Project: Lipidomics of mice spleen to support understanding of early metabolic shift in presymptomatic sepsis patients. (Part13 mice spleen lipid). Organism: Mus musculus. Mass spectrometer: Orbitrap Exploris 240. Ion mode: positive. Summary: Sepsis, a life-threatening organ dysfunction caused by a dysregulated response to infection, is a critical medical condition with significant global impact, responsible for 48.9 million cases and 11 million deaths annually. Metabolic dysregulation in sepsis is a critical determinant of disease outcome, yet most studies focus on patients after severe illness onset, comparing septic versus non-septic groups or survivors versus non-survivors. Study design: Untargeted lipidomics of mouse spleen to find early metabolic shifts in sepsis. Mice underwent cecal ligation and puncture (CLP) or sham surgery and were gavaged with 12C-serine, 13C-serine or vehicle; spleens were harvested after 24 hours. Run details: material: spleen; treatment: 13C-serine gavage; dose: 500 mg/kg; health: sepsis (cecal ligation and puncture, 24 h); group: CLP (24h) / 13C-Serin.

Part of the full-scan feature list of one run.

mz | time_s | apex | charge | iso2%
836.199 | 381 | 3.2e6 | 1 | 64
626.216 | 388 | 2.3e6 | 1 | 36
723.143 | 392 | 8.2e6 | 1 | 55
702.214 | 393 | 9.1e7 | 1 | 51
595.137 | 393 | 1.7e7 | 1 | 38
707.169 | 393 | 9.3e6 | 1 | 47
667.177 | 393 | 8.3e6 | 1 | 49
685.187 | 393 | 4.7e6 | 1 | 49
744.260 | 394 | 7.5e6 | 1 | 50
730.245 | 394 | 2.0e7 | 1 | 49
759.588 | 396 | 7.6e6 | 1 | 10
764.521 | 396 | 6.3e6 | 1 | 17
832.585 | 396 | 5.6e6 | 1 | 18
570.547 | 396 | 3.3e6 | 1 | 9
742.561 | 396 | 2.1e6 | 1 | -
816.590 | 396 | 2.4e6 | 1 | 19
756.554 | 397 | 1.3e7 | 1 | 12
882.601 | 397 | 4.6e6 | 1 | 18
369.352 | 397 | 3.8e6 | 1 | 5
794.570 | 397 | 2.0e6 | 1 | 20
744.554 | 398 | 8.0e6 | 1 | 12
790.538 | 398 | 5.6e6 | 1 | 14
766.574 | 400 | 3.0e6 | 1 | 10
202.078 | 401 | 2.4e6 | 1 | -
703.575 | 402 | 2.0e8 | 1 | 13
725.557 | 403 | 5.4e6 | 1 | 16
928.591 | 404 | 2.4e6 | 1 | 20
828.551 | 407 | 3.2e6 | 1 | 19
806.569 | 408 | 7.6e7 | 1 | 19
706.538 | 413 | 2.1e7 | 1 | 12
738.647 | 419 | 6.6e6 | 1 | 12
832.585 | 421 | 1.2e7 | 1 | 16
836.544 | 422 | 8.5e6 | 1 | 19
858.601 | 425 | 3.3e6 | 1 | 17
792.590 | 425 | 3.2e6 | 1 | 16
744.260 | 430 | 7.9e7 | 1 | 54
772.292 | 431 | 3.3e6 | 1 | 58
536.165 | 433 | 1.1e7 | 1 | 32
909.546 | 435 | 2.1e6 | 1 | 27
904.591 | 436 | 2.8e7 | 1 | 15
887.564 | 436 | 5.5e6 | 1 | 19
732.554 | 437 | 5.5e7 | - | -
627.535 | 437 | 3.8e6 | 1 | 12
754.536 | 437 | 2.1e6 | - | -
202.078 | 438 | 5.8e6 | 1 | -
782.569 | 439 | 6.2e8 | 1 | 14
764.522 | 439 | 3.2e7 | 1 | 17
733.557 | 439 | 2.6e7 | 1 | 5
804.551 | 439 | 2.4e7 | 1 | 16
820.525 | 439 | 6.1e6 | 1 | 24
858.600 | 439 | 3.6e6 | 1 | 17
748.527 | 443 | 3.7e6 | 1 | 15
760.201 | 450 | 1.6e7 | 1 | 57
894.277 | 450 | 2.8e6 | 1 | 64
816.263 | 450 | 2.0e6 | 1 | -
852.230 | 452 | 1.8e7 | 1 | 67
705.591 | 452 | 6.7e6 | 1 | 17
880.262 | 452 | 5.6e6 | 1 | 66
908.293 | 452 | 4.0e6 | 1 | 77
817.193 | 452 | 2.3e6 | 1 | 63
808.585 | 452 | 1.2e8 | 1 | 16
790.538 | 452 | 2.5e7 | 1 | 14
830.567 | 452 | 5.5e6 | 1 | -
812.544 | 453 | 1.5e7 | 1 | 16
700.573 | 453 | 3.1e6 | 1 | 19
722.554 | 453 | 2.9e6 | 1 | 18
202.078 | 455 | 4.6e6 | 1 | -
780.551 | 456 | 1.7e7 | 1 | -
796.525 | 456 | 4.2e6 | 1 | 22
758.569 | 457 | 4.1e8 | 1 | 13
790.575 | 457 | 3.9e6 | 1 | 17
838.560 | 457 | 2.8e6 | 1 | 21
776.232 | 459 | 2.2e7 | 1 | 55
741.195 | 459 | 1.3e7 | 1 | 57
804.264 | 459 | 7.7e6 | 1 | 58
669.155 | 459 | 2.4e6 | 1 | 56
818.279 | 459 | 2.5e6 | 1 | 67
700.234 | 469 | 3.0e7 | 1 | 50
788.544 | 469 | 4.0e6 | 1 | -
784.585 | 472 | 7.2e7 | 1 | 14
834.601 | 472 | 1.1e7 | 1 | 16
806.567 | 472 | 3.6e6 | 1 | -
740.522 | 473 | 2.5e7 | 1 | 15
720.554 | 477 | 8.5e6 | 1 | -
793.594 | 480 | 2.9e6 | 1 | -
952.301 | 482 | 2.4e7 | 1 | 72
792.591 | 482 | 5.6e6 | - | -
891.231 | 482 | 2.3e6 | 1 | 26
945.199 | 482 | 3.5e6 | 1 | 99
889.232 | 482 | 2.3e6 | - | -
924.270 | 483 | 4.6e8 | 1 | 79
980.333 | 483 | 1.7e7 | 1 | 84
202.078 | 483 | 7.2e6 | 1 | -
850.251 | 483 | 6.8e6 | 1 | 70
966.316 | 483 | 6.5e6 | 1 | 82
355.070 | 483 | 2.4e6 | 1 | 18
925.173 | 483 | 2.3e6 | - | -
926.171 | 483 | 2.2e6 | 1 | -
743.175 | 484 | 2.8e6 | 1 | 63
890.233 | 484 | 2.3e6 | - | -
766.538 | 487 | 2.3e7 | 1 | 14
894.278 | 489 | 3.9e6 | 1 | -
817.192 | 489 | 2.2e6 | - | -
753.613 | 490 | 6.9e7 | 1 | 12
852.230 | 490 | 1.5e7 | 1 | 71
752.607 | 490 | 4.5e6 | - | -
857.185 | 490 | 2.8e6 | 1 | 66
775.595 | 490 | 2.3e6 | 1 | 11
880.262 | 490 | 7.6e6 | 1 | 78
818.606 | 491 | 8.2e6 | 1 | 16
908.293 | 491 | 7.9e6 | 1 | 68
810.600 | 491 | 7.9e6 | 1 | 15
873.160 | 491 | 2.5e6 | 1 | 71
716.523 | 492 | 5.8e6 | 1 | 14
746.570 | 493 | 3.9e6 | 1 | -
786.592 | 493 | 3.5e6 | - | -
766.575 | 494 | 1.3e7 | 1 | 13
748.528 | 497 | 2.5e7 | 1 | 13
776.232 | 497 | 2.9e6 | 1 | 60
796.585 | 507 | 2.7e6 | 1 | 18
742.538 | 508 | 3.6e6 | 1 | 13
774.543 | 511 | 5.2e6 | 1 | 14
768.590 | 519 | 1.5e7 | 1 | 14
794.606 | 531 | 2.6e7 | 1 | 14
724.528 | 537 | 4.4e7 | 1 | 11
746.509 | 537 | 2.5e6 | 1 | -
810.601 | 539 | 2.6e7 | 1 | 16
731.606 | 541 | 9.9e6 | 1 | 14
744.590 | 543 | 1.2e7 | 1 | 13
834.601 | 544 | 3.0e7 | 1 | 23
202.078 | 547 | 5.0e6 | 1 | -
754.541 | 547 | 2.2e6 | - | -
734.569 | 548 | 6.5e8 | 1 | 12
756.551 | 548 | 3.1e7 | 1 | 13
750.543 | 548 | 1.9e7 | 1 | 14
772.525 | 548 | 8.2e6 | - | -
1468.132 | 549 | 6.4e6 | 1 | 50
818.523 | 549 | 2.1e6 | 1 | -
773.529 | 550 | 3.6e6 | - | -
840.575 | 551 | 3.7e6 | 1 | 20
770.605 | 552 | 7.1e6 | 1 | 14
837.617 | 553 | 2.8e6 | 1 | 12
760.585 | 566 | 2.8e8 | 1 | 13
782.567 | 566 | 1.5e7 | 1 | 13
798.541 | 566 | 3.4e6 | 1 | 23
818.279 | 571 | 5.5e7 | 1 | 64
926.251 | 571 | 2.4e6 | - | -
846.311 | 572 | 2.7e6 | 1 | 60
610.184 | 573 | 1.3e7 | 1 | 43
927.250 | 573 | 2.0e6 | - | -
928.249 | 573 | 2.0e6 | 1 | 30
611.609 | 579 | 2.6e6 | 1 | 14
538.519 | 580 | 9.1e6 | 1 | 13
520.509 | 580 | 6.1e6 | 1 | 12
560.501 | 581 | 5.2e6 | 1 | 15
768.554 | 581 | 4.5e6 | 1 | 16
790.560 | 581 | 2.9e6 | 1 | -
810.600 | 585 | 1.7e8 | 1 | 15
792.554 | 585 | 2.6e7 | 1 | 17
832.582 | 585 | 8.1e6 | 1 | 16
848.556 | 585 | 2.2e6 | 1 | 23
786.601 | 586 | 4.7e7 | 1 | 13
808.584 | 586 | 2.3e6 | 1 | -
922.218 | 589 | 6.5e6 | 1 | 70
836.616 | 590 | 9.3e6 | 1 | 16
834.220 | 590 | 6.8e6 | 1 | 66
894.187 | 591 | 2.6e7 | 1 | 74
936.233 | 591 | 2.7e6 | 1 | 82
925.216 | 591 | 2.6e6 | - | -
950.249 | 591 | 2.0e6 | 1 | 79
984.237 | 609 | 5.3e6 | 1 | 86
786.601 | 610 | 5.6e7 | 1 | 14
718.538 | 610 | 3.5e6 | - | -
1012.268 | 612 | 3.1e6 | 1 | 87
812.616 | 613 | 4.3e6 | 1 | 16
1044.204 | 616 | 4.4e6 | 1 | 92
774.253 | 624 | 1.8e7 | 1 | 59
862.251 | 626 | 6.3e6 | 1 | 67
876.267 | 626 | 2.6e6 | 1 | 80
834.220 | 626 | 5.4e7 | 1 | 65
817.193 | 626 | 4.3e6 | 1 | -
855.149 | 626 | 2.2e6 | 1 | 72
1054.352 | 628 | 9.1e6 | - | -
1056.351 | 628 | 8.0e6 | - | -
1058.351 | 628 | 3.2e6 | - | -
1043.337 | 628 | 2.1e6 | - | -
718.575 | 628 | 2.8e6 | 1 | 21
819.192 | 629 | 2.9e6 | - | -
1055.352 | 630 | 8.8e6 | - | -
1057.351 | 630 | 5.1e6 | - | -
790.535 | 630 | 2.9e6 | 1 | 15
768.554 | 630 | 5.7e7 | 1 | 15
1019.217 | 630 | 2.2e6 | 1 | 92
998.289 | 631 | 2.9e8 | 1 | 88
202.078 | 631 | 6.5e6 | 1 | -
1040.332 | 631 | 4.0e6 | 1 | 86
750.558 | 632 | 4.5e6 | - | -
1342.926 | 632 | 3.9e6 | - | -
744.553 | 632 | 2.6e6 | 1 | 20
736.543 | 632 | 1.4e8 | 1 | 13
708.512 | 632 | 4.9e7 | 1 | 13
1026.320 | 632 | 1.5e7 | 1 | 88
706.496 | 632 | 4.2e6 | - | -
1343.930 | 634 | 3.2e6 | 1 | 18
663.454 | 634 | 5.0e7 | 1 | 12
680.480 | 634 | 3.8e7 | 1 | 12
722.528 | 634 | 2.0e7 | 1 | 14
685.436 | 634 | 1.1e7 | 1 | 13
701.410 | 634 | 1.0e7 | 1 | -
764.574 | 634 | 6.8e6 | 1 | -
748.585 | 634 | 2.8e6 | - | -
751.561 | 634 | 2.2e6 | - | -
1398.989 | 635 | 8.1e6 | 1 | 47
795.573 | 635 | 2.4e6 | - | -
794.569 | 637 | 4.1e6 | - | -
707.497 | 637 | 2.5e6 | - | -
796.621 | 637 | 2.3e6 | 1 | -
984.237 | 641 | 3.7e6 | 1 | 88
720.590 | 653 | 9.8e6 | 1 | -
834.220 | 654 | 2.9e6 | 1 | 66
744.554 | 657 | 6.1e6 | 1 | 15
812.616 | 659 | 4.6e6 | 1 | 14
752.559 | 660 | 6.9e6 | 1 | 14
776.559 | 662 | 4.5e6 | 1 | -
747.609 | 665 | 8.6e6 | - | -
746.606 | 667 | 1.8e7 | - | -
748.613 | 668 | 2.3e6 | - | -
834.220 | 685 | 1.3e7 | 1 | 68
796.622 | 693 | 2.1e6 | 1 | 14
838.632 | 715 | 2.6e6 | 1 | -
752.559 | 715 | 9.7e6 | 1 | 12
759.638 | 723 | 2.4e6 | 1 | 13
984.237 | 727 | 3.2e6 | 1 | 83
762.601 | 730 | 1.4e7 | 1 | 13
684.203 | 736 | 8.7e6 | 1 | 49
811.669 | 752 | 8.9e6 | 1 | 17
892.298 | 753 | 3.4e7 | 1 | 72
788.616 | 753 | 1.1e7 | 1 | 14
920.330 | 753 | 2.3e6 | 1 | 72
908.239 | 758 | 2.8e6 | - | -
909.239 | 760 | 2.6e6 | 1 | 48
1040.299 | 766 | 2.6e6 | 1 | 94
796.585 | 768 | 3.9e6 | 1 | -
984.237 | 783 | 7.6e6 | 1 | 87
1012.268 | 784 | 2.1e6 | - | -
774.253 | 789 | 1.9e7 | 1 | 58
667.177 | 789 | 6.6e6 | 1 | 47
757.226 | 789 | 4.4e6 | 1 | 63
814.633 | 790 | 2.1e6 | - | -
355.070 | 791 | 3.5e6 | - | -
1072.308 | 791 | 6.0e8 | 1 | 97
1128.370 | 791 | 3.9e7 | 1 | 99
202.078 | 791 | 2.0e7 | 1 | -
1100.337 | 791 | 1.8e7 | 1 | 98
1114.350 | 791 | 1.0e7 | 1 | 98
203.086 | 791 | 3.9e6 | - | -
1073.186 | 791 | 3.5e6 | - | -
1093.236 | 791 | 3.3e6 | 1 | 89
359.029 | 791 | 3.0e6 | - | -
1037.270 | 791 | 2.4e6 | 1 | 89
1113.333 | 791 | 2.4e6 | - | -
1134.254 | 792 | 2.3e6 | 1 | 85
985.237 | 793 | 1.7e7 | 1 | 51
984.237 | 793 | 1.7e7 | - | -
1040.300 | 793 | 1.5e7 | 1 | 77
746.569 | 793 | 9.1e6 | 1 | 20
967.211 | 793 | 4.0e6 | 1 | 79
1012.267 | 793 | 3.5e6 | 1 | 85
1026.284 | 793 | 2.2e6 | 1 | 93
848.272 | 793 | 3.5e7 | 1 | 68
624.236 | 794 | 2.1e6 | 1 | 45
774.254 | 797 | 2.6e6 | 1 | 74
813.684 | 798 | 2.0e6 | 1 | -
536.613 | 798 | 5.7e6 | 1 | 8
908.239 | 802 | 3.1e6 | 1 | 74
1044.204 | 803 | 8.7e6 | 1 | 94
1100.267 | 803 | 5.6e6 | 1 | 98
1134.254 | 804 | 4.7e6 | - | -
748.621 | 804 | 4.3e6 | 1 | 15
1190.316 | 804 | 2.3e6 | - | -
780.590 | 804 | 7.0e6 | 1 | 14
1072.234 | 804 | 2.3e6 | 1 | 92
744.206 | 805 | 4.6e6 | 1 | 55
924.270 | 806 | 3.4e6 | 1 | 70
984.237 | 810 | 3.2e7 | 1 | 84
1040.299 | 810 | 1.0e7 | 1 | 88
1012.267 | 810 | 5.7e6 | 1 | 81
1026.284 | 810 | 4.2e6 | 1 | 92
786.308 | 810 | 3.8e6 | 1 | 54
989.190 | 810 | 2.9e6 | 1 | 99
1005.166 | 810 | 2.9e6 | 1 | 85
548.504 | 812 | 2.3e6 | 1 | -
924.270 | 812 | 2.3e7 | 1 | 81
952.301 | 812 | 2.7e6 | 1 | 74
966.317 | 814 | 1.2e8 | 1 | 81
1022.380 | 814 | 4.7e6 | 1 | 87
995.348 | 814 | 2.3e6 | 1 | 51
994.348 | 814 | 2.1e6 | - | -
983.258 | 815 | 7.3e6 | - | -
982.258 | 815 | 7.2e6 | - | -
1038.320 | 815 | 2.1e6 | 1 | -
780.591 | 816 | 3.3e6 | 1 | -
1113.288 | 816 | 3.2e6 | - | -
1112.286 | 816 | 2.2e6 | - | -
1146.326 | 817 | 5.2e8 | 1 | -
813.684 | 817 | 1.1e8 | 1 | 17
1202.389 | 817 | 3.8e7 | 1 | -
835.666 | 817 | 1.5e7 | 1 | 18
202.078 | 817 | 1.4e7 | 1 | -
1174.356 | 817 | 1.3e7 | 1 | -
1188.367 | 817 | 8.4e6 | 1 | 83
1147.159 | 817 | 4.3e6 | 1 | 65
1147.495 | 817 | 3.7e6 | - | -
1167.257 | 817 | 3.5e6 | 1 | 96
203.086 | 817 | 3.0e6 | - | -
851.639 | 817 | 2.6e6 | 1 | -
1187.351 | 817 | 2.6e6 | - | -
1149.494 | 817 | 2.3e6 | - | -
299.062 | 817 | 2.1e6 | - | -
359.028 | 817 | 2.0e6 | - | -
1147.461 | 817 | 2.6e6 | - | -
1195.221 | 817 | 2.3e6 | 1 | -
787.669 | 818 | 3.1e7 | 1 | 17
816.647 | 818 | 4.7e6 | 1 | -
809.651 | 818 | 4.1e6 | 1 | -
790.632 | 818 | 3.9e6 | 1 | -
1251.284 | 818 | 2.0e6 | 1 | 76
924.270 | 819 | 1.1e7 | 1 | 76
758.222 | 819 | 2.1e7 | 1 | 55
591.496 | 819 | 1.8e7 | 1 | 9
1160.002 | 819 | 8.7e6 | 1 | 33
1134.253 | 819 | 6.2e6 | 1 | 109
586.541 | 819 | 6.1e6 | 1 | 9
607.470 | 819 | 5.2e6 | 1 | 12
551.503 | 819 | 4.8e6 | 1 | -
814.284 | 819 | 3.2e6 | 1 | 56
1190.311 | 820 | 4.7e6 | 1 | 105
663.454 | 820 | 3.4e6 | 1 | -
684.239 | 821 | 3.8e6 | 1 | 48
680.480 | 821 | 2.5e6 | - | -
742.281 | 821 | 3.0e6 | 1 | 48
1387.193 | 822 | 2.1e6 | 1 | 86
617.512 | 823 | 2.5e6 | 1 | 9
662.572 | 824 | 6.1e6 | 1 | 13
667.528 | 824 | 5.3e6 | 1 | 12
683.501 | 824 | 2.5e6 | 1 | 19
922.291 | 825 | 2.8e7 | 1 | -
1352.206 | 825 | 3.1e6 | 1 | -
1297.144 | 825 | 2.8e6 | 1 | 80
1296.143 | 825 | 2.2e6 | - | -
693.565 | 825 | 2.4e6 | 1 | 11
924.272 | 826 | 2.3e7 | 1 | 72
952.301 | 826 | 4.3e6 | - | -
953.302 | 826 | 4.2e6 | 1 | 48
980.333 | 826 | 3.1e6 | 1 | 89
1086.160 | 830 | 3.1e6 | 1 | 99
810.682 | 831 | 1.2e7 | 1 | 20
1176.210 | 831 | 1.1e7 | 1 | -
1236.176 | 831 | 1.0e7 | 1 | -
832.664 | 831 | 9.5e6 | 1 | 22
1292.239 | 831 | 7.0e6 | 1 | -
1232.273 | 831 | 5.8e6 | 1 | -
815.700 | 831 | 5.0e6 | 1 | 18
1074.288 | 831 | 5.0e6 | 1 | 104
1279.223 | 831 | 2.4e6 | 1 | 66
1264.206 | 831 | 2.2e6 | 1 | -
784.666 | 832 | 4.5e6 | 1 | 21
806.648 | 832 | 3.3e6 | 1 | 19
1026.193 | 833 | 2.5e7 | 1 | 96
1082.255 | 833 | 2.5e6 | 1 | 95
646.613 | 834 | 1.5e7 | 1 | 15
668.595 | 834 | 9.7e6 | 1 | 16
719.702 | 834 | 5.0e6 | 1 | 16
628.603 | 834 | 3.8e6 | 1 | -
708.512 | 834 | 2.4e6 | 1 | -
698.255 | 834 | 2.3e6 | 1 | 39
1131.350 | 835 | 5.9e6 | 1 | 59
1220.345 | 836 | 4.0e8 | 1 | -
1276.408 | 836 | 3.6e7 | 1 | -
1248.374 | 836 | 1.0e7 | 1 | -
202.078 | 836 | 8.8e6 | 1 | -
1074.287 | 836 | 7.3e6 | 1 | 104
1262.383 | 836 | 7.0e6 | 1 | -
1130.349 | 836 | 4.9e6 | - | -
1117.243 | 836 | 3.6e6 | 1 | 47
1221.531 | 836 | 3.3e6 | - | -
1261.372 | 836 | 3.0e6 | - | -
1221.161 | 836 | 2.8e6 | 1 | -
1116.244 | 836 | 2.2e6 | - | -
1221.489 | 836 | 2.0e6 | - | -
1190.315 | 836 | 4.7e6 | 1 | -
1172.305 | 836 | 2.9e6 | 1 | 86
801.684 | 837 | 5.7e6 | 1 | 14
1134.256 | 837 | 3.5e6 | 1 | 103
736.543 | 838 | 1.9e7 | 1 | 12
1327.228 | 838 | 4.1e6 | 1 | -
1326.227 | 838 | 3.1e6 | - | -
1040.336 | 838 | 9.6e7 | 1 | 89
1238.177 | 838 | 6.2e6 | 1 | 40
1294.239 | 838 | 4.9e6 | - | -
